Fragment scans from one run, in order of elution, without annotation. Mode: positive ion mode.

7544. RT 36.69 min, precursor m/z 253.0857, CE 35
[103.136,6]
[129.138,9]
[151.144,100]
[152.037,3]
[167.139,5]
[179.208,5]
[185.036,8]
[197.123,6]
[225.183,13]
[238.101,25]

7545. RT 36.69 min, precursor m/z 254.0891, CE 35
[95.056,6]
[128.925,8]
[130.100,21]
[151.119,97]
[152.084,100]
[166.147,6]
[180.225,6]
[198.208,7]
[226.171,6]
[239.065,32]

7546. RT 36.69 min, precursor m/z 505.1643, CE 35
[253.137,100]
[303.310,5]
[423.213,8]
[430.980,10]
[461.560,6]
[470.275,7]
[472.985,16]
[486.150,5]
[487.198,6]
[488.941,22]

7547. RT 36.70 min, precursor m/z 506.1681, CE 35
[253.174,81]
[254.172,100]
[284.114,6]
[353.152,6]
[388.398,6]
[474.038,18]
[487.362,9]
[488.140,16]
[489.030,6]
[490.049,21]

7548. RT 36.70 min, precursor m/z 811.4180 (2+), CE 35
[666.067,11]
[680.069,50]
[681.037,10]
[722.668,14]
[736.579,100]
[737.509,17]
[787.812,10]
[788.573,13]
[1164.544,16]
[1165.559,11]

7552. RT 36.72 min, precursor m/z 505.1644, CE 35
[253.233,77]
[406.221,25]
[423.140,25]
[431.077,66]
[473.115,67]
[486.234,36]
[487.076,42]
[489.035,100]
[490.007,32]
[496.384,17]

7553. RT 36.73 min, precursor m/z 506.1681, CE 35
[253.152,100]
[254.100,93]
[394.949,20]
[401.281,17]
[431.838,46]
[461.888,18]
[473.669,29]
[488.220,90]
[489.973,56]
[490.900,27]

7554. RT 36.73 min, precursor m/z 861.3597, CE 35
[607.144,18]
[609.123,100]
[626.265,18]
[683.611,17]
[714.077,20]
[734.635,53]
[804.263,17]
[829.601,52]
[842.331,21]
[843.576,20]

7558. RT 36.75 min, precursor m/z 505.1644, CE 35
[253.127,100]
[303.053,4]
[406.139,4]
[422.905,4]
[431.143,8]
[473.052,8]
[487.056,8]
[489.109,10]
[490.018,3]
[490.975,3]

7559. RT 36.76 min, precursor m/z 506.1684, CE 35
[253.028,92]
[254.132,51]
[407.875,27]
[424.065,18]
[432.094,34]
[473.759,77]
[487.664,41]
[488.490,26]
[490.044,100]
[490.999,58]

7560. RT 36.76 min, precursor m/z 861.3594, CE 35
[325.254,36]
[451.296,17]
[593.427,17]
[609.242,27]
[735.091,30]
[783.716,18]
[815.116,37]
[829.421,47]
[834.198,23]
[843.588,100]

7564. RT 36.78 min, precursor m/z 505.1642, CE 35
[253.156,100]
[303.220,8]
[406.140,9]
[425.157,8]
[431.184,12]
[472.955,19]
[486.338,10]
[487.092,13]
[488.953,22]
[490.166,6]

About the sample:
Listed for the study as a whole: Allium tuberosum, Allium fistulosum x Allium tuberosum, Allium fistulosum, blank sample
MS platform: LTQ-FT (Thermo Fisher Scientific)
This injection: organism: Allium fistulosum; cultivar: Nissatonegi; tissue: leaf
Title: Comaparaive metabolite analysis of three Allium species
